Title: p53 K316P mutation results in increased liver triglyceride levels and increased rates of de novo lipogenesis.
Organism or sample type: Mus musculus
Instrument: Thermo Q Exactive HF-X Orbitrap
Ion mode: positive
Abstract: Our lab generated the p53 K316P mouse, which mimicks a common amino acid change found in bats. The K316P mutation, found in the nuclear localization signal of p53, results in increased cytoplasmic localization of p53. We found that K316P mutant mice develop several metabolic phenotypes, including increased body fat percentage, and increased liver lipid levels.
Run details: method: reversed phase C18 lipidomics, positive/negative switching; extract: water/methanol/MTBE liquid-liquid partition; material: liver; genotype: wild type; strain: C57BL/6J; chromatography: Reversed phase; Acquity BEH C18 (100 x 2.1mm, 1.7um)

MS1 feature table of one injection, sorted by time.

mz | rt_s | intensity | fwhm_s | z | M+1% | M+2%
805.729 | 927 | 3.2e6 | 7 | 1 | 63 | -
1109.968 | 927 | 3.0e6 | 7 | 1 | 75 | -
535.546 | 927 | 2.5e6 | 8 | - | - | -
559.546 | 927 | 2.5e6 | 8 | - | - | -
561.561 | 927 | 2.2e6 | 5 | - | - | -
837.772 | 927 | 1.4e6 | 10 | - | - | -
284.331 | 927 | 1.1e6 | 133 | - | - | -
538.492 | 927 | 9.0e5 | 61 | - | - | -
643.603 | 929 | 6.8e6 | 7 | 1 | 47 | -
645.618 | 929 | 4.3e6 | 14 | - | - | -
1394.192 | 929 | 4.2e6 | 8 | 1 | 109 | 61
1078.995 | 929 | 2.6e6 | 7 | 1 | 88 | 35
1015.962 | 929 | 2.6e6 | 10 | - | - | -
1573.271 | 929 | 1.6e6 | 7 | 1 | 137 | 82
972.896 | 930 | 2.6e7 | 11 | 1 | 69 | -
916.871 | 930 | 1.0e7 | 10 | 1 | 65 | 18
1036.926 | 930 | 1.0e7 | 14 | 1 | 80 | -
647.598 | 930 | 9.8e6 | 10 | 1 | 44 | -
758.570 | 930 | 7.0e6 | 171 | - | - | -
675.630 | 930 | 4.0e6 | 10 | 1 | 51 | -
1183.057 | 930 | 3.8e6 | 29 | 1 | 78 | -
619.567 | 930 | 3.7e6 | 10 | 1 | 43 | -
921.825 | 930 | 2.9e6 | 8 | - | - | -
899.843 | 930 | 2.7e6 | 10 | - | - | -
977.848 | 930 | 2.5e6 | 10 | - | - | -
671.634 | 930 | 2.1e6 | 7 | - | - | -
1209.074 | 930 | 1.3e6 | 20 | - | - | -
1139.036 | 930 | 1.3e6 | 8 | - | - | -
269.227 | 930 | 9.8e5 | 86 | - | - | -
864.839 | 932 | 2.6e7 | 7 | 1 | 67 | 20
563.541 | 932 | 1.9e7 | 8 | 1 | 41 | -
869.794 | 932 | 1.6e7 | 7 | 1 | 58 | 16
619.603 | 932 | 1.4e7 | 8 | 1 | 43 | -
621.583 | 932 | 8.3e6 | 8 | 1 | 40 | -
673.614 | 932 | 5.8e6 | 11 | 1 | 50 | -
786.601 | 932 | 5.5e6 | 115 | - | - | -
847.814 | 932 | 5.2e6 | 7 | - | - | -
810.601 | 932 | 4.6e6 | 120 | - | - | -
760.584 | 932 | 3.3e6 | 135 | - | - | -
590.560 | 932 | 2.8e6 | 10 | - | - | -
948.935 | 932 | 2.3e6 | 6 | - | - | -
873.828 | 932 | 2.1e6 | 7 | - | - | -
953.839 | 932 | 2.0e6 | 12 | - | - | -
1113.020 | 932 | 1.8e6 | 7 | 1 | 57 | -
1062.942 | 932 | 1.8e6 | 20 | 1 | 63 | -
1019.911 | 932 | 9.9e5 | 6 | - | - | -
617.587 | 933 | 1.5e7 | 10 | 1 | 43 | -
890.856 | 933 | 1.5e7 | 10 | 1 | 63 | 24
894.849 | 933 | 1.0e7 | 8 | 1 | 54 | 17
998.911 | 933 | 6.7e6 | 14 | 1 | 65 | -
895.810 | 933 | 6.7e6 | 10 | 1 | 50 | -
537.524 | 933 | 6.4e6 | 8 | 1 | 36 | -
649.613 | 933 | 4.4e6 | 11 | 1 | 52 | -
769.558 | 933 | 1.5e6 | 84 | - | - | -
1682.242 | 933 | 9.9e5 | 32 | - | - | -
573.561 | 933 | 8.3e5 | 7 | - | - | -
1010.910 | 934 | 2.4e7 | 25 | 1 | 69 | -
593.587 | 934 | 2.0e7 | 8 | 1 | 43 | 11
838.824 | 934 | 1.0e7 | 7 | 1 | 60 | 23
843.779 | 934 | 8.1e6 | 7 | 1 | 55 | -
884.844 | 934 | 2.8e6 | 7 | - | - | -
1015.865 | 934 | 2.3e6 | 27 | 1 | 80 | -
821.798 | 934 | 2.0e6 | 5 | - | - | -
846.828 | 934 | 2.0e6 | 10 | - | - | -
1125.047 | 934 | 1.5e6 | 5 | - | - | -
1145.047 | 934 | 1.3e6 | 5 | - | - | -
889.806 | 934 | 1.1e6 | 32 | - | - | -
807.574 | 936 | 1.8e6 | 136 | - | - | -
615.573 | 936 | 1.2e6 | 11 | - | - | -
1210.077 | 936 | 1.1e6 | 14 | - | - | -
684.614 | 936 | 1.1e6 | 122 | - | - | -
1468.012 | 936 | 9.0e5 | 33 | - | - | -
682.596 | 936 | 7.8e5 | 8 | - | - | -
1012.927 | 937 | 2.3e7 | 15 | - | - | -
713.646 | 937 | 3.5e6 | 10 | 1 | 42 | -
1097.018 | 937 | 2.0e6 | 10 | 1 | 87 | -
1017.883 | 937 | 1.9e6 | 15 | - | - | -
1089.016 | 937 | 1.9e6 | 5 | 1 | 91 | -
812.612 | 937 | 1.5e6 | 74 | - | - | -
1024.924 | 937 | 1.5e6 | 21 | 1 | 67 | -
1115.032 | 937 | 1.1e6 | 11 | 1 | 81 | -
1431.235 | 937 | 1.0e6 | 7 | 1 | 102 | -
820.813 | 937 | 1.0e6 | 7 | - | - | -
813.687 | 937 | 8.7e5 | 88 | - | - | -
845.744 | 937 | 8.3e5 | 52 | - | - | -
904.694 | 937 | 7.9e5 | 116 | - | - | -
968.907 | 938 | 4.2e6 | 15 | 1 | 71 | -
951.875 | 938 | 2.5e6 | 12 | 1 | 55 | -
1405.221 | 938 | 1.9e6 | 5 | 1 | 89 | -
973.852 | 938 | 9.8e5 | 10 | - | - | -
1127.063 | 940 | 2.0e7 | 7 | 1 | 84 | 41
942.890 | 940 | 7.4e6 | 12 | 1 | 76 | -
925.861 | 940 | 5.0e6 | 8 | 1 | 56 | -
669.619 | 940 | 2.5e6 | 15 | 1 | 58 | -
1110.036 | 940 | 2.1e6 | 5 | - | - | -
947.837 | 940 | 1.9e6 | 8 | - | - | -
565.520 | 940 | 1.3e6 | 48 | - | - | -
324.326 | 940 | 1.0e6 | 130 | - | - | -
782.724 | 940 | 9.4e5 | 35 | - | - | -
780.553 | 940 | 8.8e5 | 7 | - | - | -
1108.791 | 940 | 8.3e5 | 123 | - | - | -
226.217 | 940 | 7.4e5 | 7 | - | - | -
689.644 | 941 | 2.6e7 | 8 | 1 | 44 | 11
965.852 | 941 | 2.0e7 | 10 | 1 | 67 | -
939.836 | 941 | 1.8e7 | 8 | 1 | 65 | 25
991.868 | 941 | 1.5e7 | 10 | 1 | 68 | 28
981.825 | 941 | 6.6e6 | 10 | 1 | 74 | 27
1044.991 | 941 | 6.2e6 | 10 | 1 | 70 | 27
1007.841 | 941 | 5.6e6 | 10 | 1 | 73 | 34
1018.974 | 941 | 5.5e6 | 7 | 1 | 68 | -
955.809 | 941 | 5.0e6 | 5 | 1 | 61 | 28
1030.975 | 941 | 4.9e6 | 11 | 1 | 73 | -
1004.957 | 941 | 4.5e6 | 8 | 1 | 64 | -
1056.991 | 941 | 4.1e6 | 10 | 1 | 72 | -
1071.006 | 941 | 4.1e6 | 11 | 1 | 86 | 32
759.574 | 941 | 3.5e6 | 157 | - | - | -
641.587 | 941 | 2.5e6 | 7 | - | - | -
994.922 | 941 | 2.1e6 | 12 | 1 | 90 | -
1840.023 | 941 | 1.6e6 | 5 | 2 | 130 | -
591.536 | 941 | 1.5e6 | 12 | - | - | -
812.548 | 941 | 1.3e6 | 75 | - | - | -
1061.023 | 941 | 1.2e6 | 11 | 1 | 75 | -
1796.486 | 941 | 9.6e5 | 10 | 1 | 95 | -
1003.947 | 941 | 9.4e5 | 5 | - | - | -
1454.008 | 941 | 9.0e5 | 35 | - | - | -
890.816 | 941 | 8.9e5 | 36 | - | - | -
892.741 | 941 | 8.5e5 | 79 | - | - | -
1080.800 | 941 | 8.1e5 | 105 | - | - | -
927.742 | 941 | 7.5e5 | 37 | - | - | -
1382.224 | 941 | 7.1e5 | 21 | - | - | -
663.628 | 942 | 2.5e7 | 8 | 1 | 42 | 11
1013.931 | 942 | 1.5e7 | 14 | 1 | 47 | -
913.820 | 942 | 5.7e6 | 7 | 1 | 77 | 26
1185.073 | 942 | 3.4e6 | 12 | 1 | 58 | -
715.660 | 942 | 2.6e6 | 14 | 1 | 63 | -
1018.884 | 942 | 1.9e6 | 11 | - | - | -
992.956 | 942 | 1.8e6 | 5 | - | - | -
784.584 | 942 | 1.7e6 | 138 | - | - | -
296.295 | 942 | 1.7e6 | 146 | - | - | -
1167.064 | 942 | 1.3e6 | 8 | 1 | 79 | -
1211.089 | 942 | 1.0e6 | 17 | 1 | 86 | -
1033.856 | 942 | 9.2e5 | 10 | - | - | -
836.546 | 942 | 9.0e5 | 64 | - | - | -
358.368 | 942 | 9.0e5 | 126 | - | - | -
835.605 | 942 | 7.8e5 | 72 | - | - | -
647.504 | 942 | 7.2e5 | 21 | - | - | -
814.628 | 942 | 7.0e5 | 10 | - | - | -
1159.058 | 944 | 7.4e6 | 11 | 1 | 85 | 39
1479.279 | 944 | 4.9e6 | 7 | 1 | 122 | 70
579.571 | 944 | 2.7e6 | 7 | - | - | -
1035.007 | 944 | 2.0e6 | 7 | 1 | 65 | -
978.943 | 944 | 1.7e6 | 7 | - | - | -
1164.015 | 944 | 1.5e6 | 7 | 1 | 70 | -
1137.999 | 944 | 1.5e6 | 7 | - | - | -
1141.049 | 944 | 1.4e6 | 15 | 1 | 90 | -
861.781 | 944 | 8.8e5 | 8 | - | - | -
864.800 | 944 | 8.7e5 | 56 | - | - | -
1133.043 | 945 | 8.6e6 | 8 | 1 | 77 | 36
1107.027 | 945 | 2.8e6 | 7 | 1 | 67 | 32
833.760 | 945 | 1.9e6 | 7 | - | - | -
831.745 | 945 | 1.4e6 | 8 | - | - | -
1064.955 | 945 | 1.3e6 | 22 | 1 | 79 | -
865.802 | 945 | 1.1e6 | 11 | - | - | -
371.327 | 945 | 9.4e5 | 126 | - | - | -
929.757 | 945 | 7.8e5 | 60 | - | - | -
860.844 | 947 | 3.6e6 | 8 | 1 | 59 | -
561.561 | 947 | 2.8e6 | 8 | 1 | 50 | -
662.718 | 947 | 2.4e6 | 6 | - | - | -
1026.941 | 947 | 1.4e6 | 21 | - | - | -
589.593 | 947 | 1.2e6 | 7 | - | - | -
839.786 | 947 | 1.2e6 | 10 | - | - | -
886.860 | 947 | 1.1e6 | 8 | - | - | -
1381.220 | 947 | 9.6e5 | 22 | - | - | -
645.619 | 948 | 8.3e6 | 11 | 1 | 45 | -
1038.940 | 948 | 5.2e6 | 26 | 1 | 65 | -
535.546 | 948 | 3.8e6 | 7 | 1 | 38 | -
834.828 | 948 | 3.6e6 | 7 | 1 | 63 | -
673.649 | 948 | 2.4e6 | 14 | 1 | 43 | -
1317.075 | 948 | 2.0e6 | 6 | 1 | 92 | -
563.577 | 948 | 1.4e6 | 15 | - | - | -
792.708 | 948 | 6.3e5 | 104 | - | - | -
675.629 | 949 | 4.7e6 | 8 | 1 | 47 | -
671.634 | 949 | 4.0e6 | 8 | 1 | 50 | -
923.841 | 949 | 2.3e6 | 10 | 1 | 57 | -
808.812 | 949 | 2.2e6 | 7 | - | - | -
949.855 | 949 | 1.4e6 | 7 | - | - | -
927.873 | 949 | 1.2e6 | 15 | - | - | -
901.859 | 949 | 1.1e6 | 7 | - | - | -
992.748 | 949 | 6.3e5 | 10 | - | - | -
619.603 | 951 | 2.4e7 | 8 | 1 | 45 | -
974.912 | 951 | 1.3e7 | 11 | 1 | 67 | 25
948.896 | 951 | 1.2e7 | 8 | 1 | 68 | 20
1000.928 | 951 | 8.1e6 | 11 | 1 | 70 | -
647.634 | 951 | 7.1e6 | 8 | 1 | 47 | 9
591.572 | 951 | 6.9e6 | 10 | 1 | 45 | -
944.905 | 951 | 4.8e6 | 10 | 1 | 75 | 16
1090.958 | 951 | 1.7e6 | 7 | 1 | 79 | -
703.661 | 951 | 1.4e6 | 10 | - | - | -
979.864 | 951 | 1.3e6 | 11 | - | - | -
955.853 | 951 | 9.9e5 | 37 | - | - | -
1463.256 | 951 | 9.3e5 | 7 | - | - | -
1006.883 | 951 | 8.1e5 | 6 | - | - | -
1244.151 | 951 | 7.6e5 | 7 | - | - | -
399.359 | 951 | 7.2e5 | 108 | - | - | -
1005.880 | 951 | 7.1e5 | 8 | - | - | -
564.544 | 951 | 6.3e5 | 6 | - | - | -
892.871 | 952 | 1.0e7 | 8 | 1 | 63 | 21
918.887 | 952 | 6.8e6 | 13 | 1 | 62 | 22
922.879 | 952 | 5.3e6 | 11 | 1 | 66 | 18
897.826 | 952 | 4.8e6 | 8 | 1 | 45 | -
649.613 | 952 | 3.0e6 | 10 | 1 | 49 | -
677.643 | 952 | 1.9e6 | 13 | 1 | 46 | -
701.645 | 952 | 1.7e6 | 13 | - | - | -
1433.252 | 952 | 1.2e6 | 10 | 1 | 93 | -
1027.946 | 952 | 9.1e5 | 24 | - | - | -
1074.930 | 952 | 7.0e5 | 6 | - | - | -
886.617 | 952 | 6.6e5 | 115 | - | - | -
429.288 | 952 | 5.5e5 | 10 | - | - | -
593.587 | 954 | 3.3e7 | 7 | 1 | 44 | 10
565.556 | 954 | 9.1e6 | 7 | 1 | 40 | -
621.618 | 954 | 8.3e6 | 8 | 1 | 44 | -
848.841 | 954 | 1.9e6 | 13 | 1 | 49 | -
1357.223 | 954 | 1.9e6 | 10 | 1 | 91 | 43
1407.237 | 954 | 1.9e6 | 8 | 1 | 87 | 109
549.561 | 954 | 1.4e6 | 11 | - | - | -
618.591 | 954 | 1.2e6 | 7 | - | - | -
854.805 | 954 | 7.5e5 | 10 | - | - | -
780.553 | 954 | 5.4e5 | 101 | - | - | -
866.855 | 955 | 7.0e6 | 7 | 1 | 63 | 20
871.810 | 955 | 3.5e6 | 6 | - | - | -
1383.237 | 955 | 2.6e6 | 13 | 1 | 98 | -
1091.033 | 955 | 2.4e6 | 8 | 1 | 82 | -
874.863 | 955 | 1.2e6 | 6 | - | - | -
887.791 | 955 | 1.1e6 | 20 | - | - | -
817.763 | 955 | 1.1e6 | 11 | - | - | -
912.876 | 955 | 7.9e5 | 6 | - | - | -
832.586 | 955 | 5.1e5 | 40 | - | - | -
1040.957 | 956 | 3.4e6 | 16 | 1 | 68 | -
791.749 | 956 | 2.6e6 | 7 | 1 | 62 | -
1065.017 | 956 | 2.2e6 | 7 | 1 | 78 | -
1117.049 | 956 | 1.5e6 | 8 | 1 | 75 | -
1269.074 | 956 | 6.8e5 | 9 | - | - | -
1193.114 | 958 | 2.2e6 | 7 | 1 | 107 | -
996.936 | 958 | 1.6e6 | 13 | 1 | 85 | -
1877.531 | 958 | 1.3e6 | 11 | 2 | 121 | -
1215.107 | 958 | 7.3e5 | 16 | - | - | -
1067.975 | 959 | 1.6e6 | 11 | - | - | -
1833.997 | 959 | 7.2e5 | 7 | 1 | 110 | -
789.615 | 959 | 5.6e5 | 93 | - | - | -
1096.795 | 959 | 5.2e5 | 10 | - | - | -
689.645 | 961 | 2.7e7 | 8 | 1 | 49 | 19
1014.944 | 961 | 2.1e7 | 11 | 1 | 74 | 27
993.884 | 961 | 6.5e6 | 8 | 1 | 62 | 23
1009.857 | 961 | 2.3e6 | 8 | 1 | 68 | -
1019.900 | 961 | 2.0e6 | 10 | 1 | 65 | -
1073.023 | 961 | 2.0e6 | 8 | 1 | 77 | 36
983.839 | 961 | 2.0e6 | 7 | 1 | 64 | -
1059.006 | 961 | 2.0e6 | 10 | 1 | 70 | -
970.922 | 961 | 2.0e6 | 20 | 1 | 77 | -
1187.088 | 961 | 1.6e6 | 11 | 1 | 85 | -
769.711 | 961 | 1.3e6 | 95 | - | - | -
822.825 | 961 | 1.0e6 | 11 | 1 | 63 | -
697.650 | 961 | 7.2e5 | 10 | - | - | -
241.236 | 961 | 7.1e5 | 115 | - | - | -
1085.021 | 961 | 7.0e5 | 11 | - | - | -
765.527 | 961 | 5.9e5 | 90 | - | - | -
1140.821 | 961 | 5.6e5 | 10 | - | - | -
663.629 | 962 | 1.3e7 | 7 | 1 | 46 | 11
967.867 | 962 | 5.7e6 | 7 | 1 | 70 | 30
715.661 | 962 | 2.9e6 | 14 | 1 | 50 | -
717.676 | 962 | 2.1e6 | 10 | 1 | 58 | -
1161.073 | 962 | 2.1e6 | 10 | 1 | 81 | 36
1047.005 | 962 | 2.0e6 | 8 | 1 | 80 | -
944.861 | 962 | 1.2e6 | 40 | - | - | -
953.891 | 962 | 1.1e6 | 10 | - | - | -
1033.992 | 962 | 1.1e6 | 14 | - | - | -
633.618 | 962 | 7.8e5 | 6 | - | - | -
766.692 | 962 | 7.8e5 | 107 | - | - | -
1835.493 | 962 | 6.6e5 | 9 | - | - | -
1482.276 | 962 | 6.1e5 | 11 | - | - | -
861.783 | 962 | 5.7e5 | 7 | - | - | -
876.664 | 962 | 5.3e5 | 93 | - | - | -
936.896 | 964 | 1.4e7 | 8 | 1 | 72 | 25
942.848 | 964 | 1.6e6 | 21 | 1 | 52 | -
1165.081 | 964 | 1.6e6 | 7 | 1 | 77 | -
941.849 | 964 | 1.3e6 | 7 | - | - | -
1093.993 | 964 | 1.1e6 | 7 | - | - | -
1135.058 | 964 | 8.9e5 | 7 | - | - | -
1144.007 | 964 | 8.3e5 | 6 | - | - | -
1178.100 | 965 | 1.0e7 | 9 | 1 | 94 | 44
1216.054 | 965 | 4.8e6 | 9 | 1 | 97 | 56
1200.080 | 965 | 4.5e6 | 7 | 1 | 91 | 37
1529.449 | 965 | 1.7e6 | 17 | 1 | 113 | 68
607.603 | 965 | 1.6e6 | 7 | 1 | 43 | -
1213.105 | 965 | 8.1e5 | 10 | - | - | -
1319.091 | 966 | 2.3e6 | 9 | 1 | 114 | 59
783.574 | 966 | 2.2e6 | 141 | - | - | -
888.875 | 966 | 1.4e6 | 11 | 1 | 66 | -
1307.089 | 966 | 1.4e6 | 7 | 1 | 95 | -
1547.342 | 966 | 9.5e5 | 6 | 1 | 109 | 71
945.866 | 966 | 7.4e5 | 48 | - | - | -
734.570 | 966 | 6.5e5 | 78 | - | - | -
868.853 | 966 | 6.4e5 | 6 | - | - | -
869.745 | 966 | 5.6e5 | 30 | - | - | -
893.833 | 966 | 5.5e5 | 6 | - | - | -
891.824 | 966 | 5.3e5 | 9 | - | - | -
1281.074 | 968 | 3.0e6 | 7 | 1 | 94 | 52
1293.076 | 968 | 2.5e6 | 7 | 1 | 92 | 50
1054.976 | 968 | 8.6e5 | 11 | 1 | 63 | -
617.624 | 968 | 6.9e5 | 7 | - | - | -
1417.228 | 968 | 6.4e5 | 6 | - | - | -
673.650 | 969 | 5.0e6 | 10 | 1 | 51 | -
862.859 | 969 | 2.5e6 | 13 | 1 | 60 | -
1359.237 | 969 | 2.1e6 | 10 | 1 | 67 | 42
1028.959 | 969 | 1.7e6 | 11 | 1 | 63 | -
1080.989 | 969 | 1.5e6 | 7 | 1 | 74 | -
589.592 | 969 | 9.7e5 | 13 | 1 | 58 | -
710.630 | 969 | 7.0e5 | 107 | - | - | -
867.816 | 969 | 6.7e5 | 6 | - | - | -
816.705 | 969 | 6.1e5 | 37 | - | - | -
1052.768 | 969 | 5.8e5 | 93 | - | - | -
619.603 | 971 | 5.4e6 | 10 | 1 | 47 | -
946.919 | 971 | 4.8e6 | 9 | 1 | 71 | 22
1002.943 | 971 | 3.8e6 | 11 | 1 | 75 | 25
1385.253 | 971 | 2.7e6 | 11 | 1 | 101 | 47
1411.270 | 971 | 1.9e6 | 14 | 1 | 85 | -
1595.498 | 971 | 1.9e6 | 17 | 1 | 114 | 74
972.937 | 971 | 1.5e6 | 10 | 1 | 67 | -
836.844 | 971 | 1.5e6 | 7 | 1 | 59 | -
703.661 | 971 | 1.4e6 | 9 | - | - | -
951.872 | 971 | 1.4e6 | 10 | 1 | 84 | -
563.577 | 971 | 1.3e6 | 13 | - | - | -
591.608 | 971 | 1.2e6 | 11 | - | - | -
1435.266 | 971 | 9.1e5 | 23 | 1 | 104 | 91
929.891 | 971 | 8.6e5 | 7 | - | - | -
1036.774 | 971 | 6.2e5 | 100 | - | - | -
1391.213 | 971 | 5.4e5 | 7 | - | - | -
1061.019 | 971 | 5.3e5 | 7 | - | - | -
647.635 | 972 | 1.2e7 | 9 | 1 | 50 | -
976.928 | 972 | 4.8e6 | 9 | 1 | 66 | 23
1092.971 | 972 | 2.1e6 | 7 | 1 | 89 | 54
537.447 | 972 | 1.6e6 | 10 | 1 | 50 | -
1075.944 | 972 | 1.6e6 | 7 | 1 | 76 | -
903.877 | 972 | 9.3e5 | 6 | - | - | -
678.647 | 972 | 8.5e5 | 13 | - | - | -
1297.102 | 972 | 7.3e5 | 20 | 1 | 100 | -
298.347 | 972 | 5.5e5 | 97 | - | - | -
1049.928 | 973 | 2.7e7 | 8 | 1 | 78 | 31
1066.955 | 973 | 2.6e7 | 8 | 1 | 79 | 31
1151.049 | 973 | 6.6e6 | 8 | 1 | 86 | 38
1071.910 | 973 | 6.4e6 | 8 | 1 | 79 | 33
793.686 | 973 | 6.3e6 | 8 | 1 | 62 | 20
920.903 | 973 | 5.2e6 | 8 | 1 | 62 | 22
1137.034 | 973 | 5.0e6 | 8 | 1 | 92 | 38
950.912 | 973 | 3.0e6 | 13 | 1 | 62 | -
925.858 | 973 | 2.1e6 | 8 | 1 | 65 | -
1119.005 | 973 | 1.2e6 | 8 | 1 | 65 | -
1087.879 | 973 | 1.1e6 | 7 | 1 | 89 | -
1913.547 | 973 | 8.3e5 | 7 | 2 | 139 | -
1107.007 | 973 | 7.6e5 | 11 | - | - | -
941.833 | 973 | 7.3e5 | 7 | - | - | -
981.874 | 973 | 7.0e5 | 16 | - | - | -
1168.852 | 973 | 5.6e5 | 97 | - | - | -
1682.242 | 973 | 5.6e5 | 67 | - | - | -
1119.066 | 975 | 7.3e5 | 9 | 1 | 79 | -
621.619 | 976 | 1.3e7 | 7 | 1 | 47 | 11
593.588 | 976 | 4.4e6 | 9 | 1 | 38 | -
894.887 | 976 | 2.9e6 | 7 | 1 | 65 | -
649.647 | 976 | 2.6e6 | 13 | 1 | 47 | -
876.872 | 976 | 1.8e6 | 11 | 1 | 58 | -
899.842 | 976 | 1.6e6 | 7 | - | - | -
1093.050 | 976 | 1.4e6 | 7 | 1 | 76 | -
1090.954 | 976 | 1.2e6 | 6 | 1 | 90 | -
1246.079 | 976 | 9.6e5 | 7 | - | - | -
819.782 | 976 | 8.5e5 | 7 | - | - | -
850.855 | 976 | 7.6e5 | 10 | - | - | -
1217.122 | 976 | 7.5e5 | 17 | 1 | 100 | -
1870.005 | 976 | 5.2e5 | 6 | 2 | 161 | -
605.627 | 978 | 7.2e5 | 10 | - | - | -
355.285 | 978 | 7.1e5 | 110 | - | - | -
577.591 | 978 | 6.9e5 | 13 | - | - | -
1042.975 | 979 | 4.2e6 | 11 | 1 | 71 | 28
1068.995 | 979 | 2.8e6 | 9 | 1 | 91 | 33
1191.102 | 979 | 2.0e6 | 9 | 1 | 83 | 38
743.691 | 979 | 5.7e5 | 13 | - | - | -
1095.007 | 981 | 7.9e6 | 7 | 1 | 74 | 31
798.744 | 981 | 1.1e6 | 9 | - | - | -
1271.091 | 981 | 9.4e5 | 16 | 1 | 97 | -
1021.912 | 981 | 7.1e5 | 9 | 1 | 60 | -
1016.960 | 982 | 8.3e6 | 12 | 1 | 71 | 29
1569.482 | 982 | 3.4e6 | 19 | 1 | 135 | 84
717.677 | 982 | 2.3e6 | 9 | 1 | 47 | 29
1145.021 | 982 | 9.1e5 | 9 | 1 | 88 | -
1215.120 | 982 | 6.1e5 | 9 | 1 | 111 | -
1574.431 | 982 | 5.8e5 | 16 | 1 | 114 | -
832.637 | 982 | 5.2e5 | 67 | - | - | -
990.944 | 983 | 1.3e7 | 9 | 1 | 71 | 26
1261.174 | 983 | 4.1e6 | 7 | 1 | 107 | -
1277.168 | 983 | 3.5e6 | 7 | 1 | 91 | 51
1226.138 | 983 | 1.8e6 | 6 | 1 | 83 | -
